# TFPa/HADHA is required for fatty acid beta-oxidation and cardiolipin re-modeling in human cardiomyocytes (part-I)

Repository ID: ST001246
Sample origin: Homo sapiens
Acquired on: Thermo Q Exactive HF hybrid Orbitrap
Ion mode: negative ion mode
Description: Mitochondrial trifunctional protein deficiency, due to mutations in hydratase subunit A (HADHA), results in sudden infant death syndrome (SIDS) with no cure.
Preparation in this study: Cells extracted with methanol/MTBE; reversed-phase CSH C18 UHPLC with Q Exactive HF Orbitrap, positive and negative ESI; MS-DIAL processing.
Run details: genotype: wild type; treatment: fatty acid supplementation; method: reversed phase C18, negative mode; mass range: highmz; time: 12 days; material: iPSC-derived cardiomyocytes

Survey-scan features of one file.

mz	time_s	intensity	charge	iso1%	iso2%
1531.1189	283	4.3e4	-	-	-
1526.6164	283	4.1e4	-	-	-
1375.4166	283	4.0e4	-	-	-
1739.6992	283	3.9e4	1	88	36
1863.8810	283	3.7e4	2	132	-
1502.0868	283	3.4e4	-	-	-
1726.6841	283	3.2e4	2	165	-
1740.1921	283	3.2e4	2	107	-
1826.8771	283	3.0e4	2	206	-
1936.3521	283	2.7e4	-	-	-
1944.3475	283	2.6e4	-	-	-
1692.1834	283	2.5e4	-	-	-
1944.8510	283	2.4e4	1	75	56
1877.8842	283	2.3e4	2	122	-
1901.8369	283	2.1e4	2	120	-
1931.3547	283	2.1e4	1	87	-
1942.8565	283	2.0e4	2	133	-
1703.7137	283	1.9e4	2	108	-
1932.8467	283	1.9e4	-	-	-
1934.8436	283	1.8e4	-	-	-
1884.3499	283	1.8e4	-	-	-
1490.1666	283	1.7e4	1	108	-
1487.6170	284	1.3e5	2	95	-
1565.0623	284	1.1e5	-	-	-
1479.1155	284	9.7e4	1	108	64
1540.5578	284	7.2e4	1	48	19
1462.5869	284	5.7e4	2	180	-
1373.9142	284	5.5e4	2	161	-
1939.3148	284	5.1e4	1	110	73
1616.0622	284	4.7e4	-	-	-
1917.3592	284	4.7e4	-	-	-
1851.8685	284	4.1e4	2	132	-
1504.0835	284	4.0e4	1	115	103
1738.7057	284	3.4e4	2	106	-
1513.6097	284	3.4e4	1	117	82
1917.8586	284	3.2e4	1	78	-
1461.6032	284	3.0e4	-	-	-
1525.6193	284	2.5e4	-	-	-
1338.9272	284	2.5e4	2	202	-
1911.3460	284	2.2e4	1	74	-
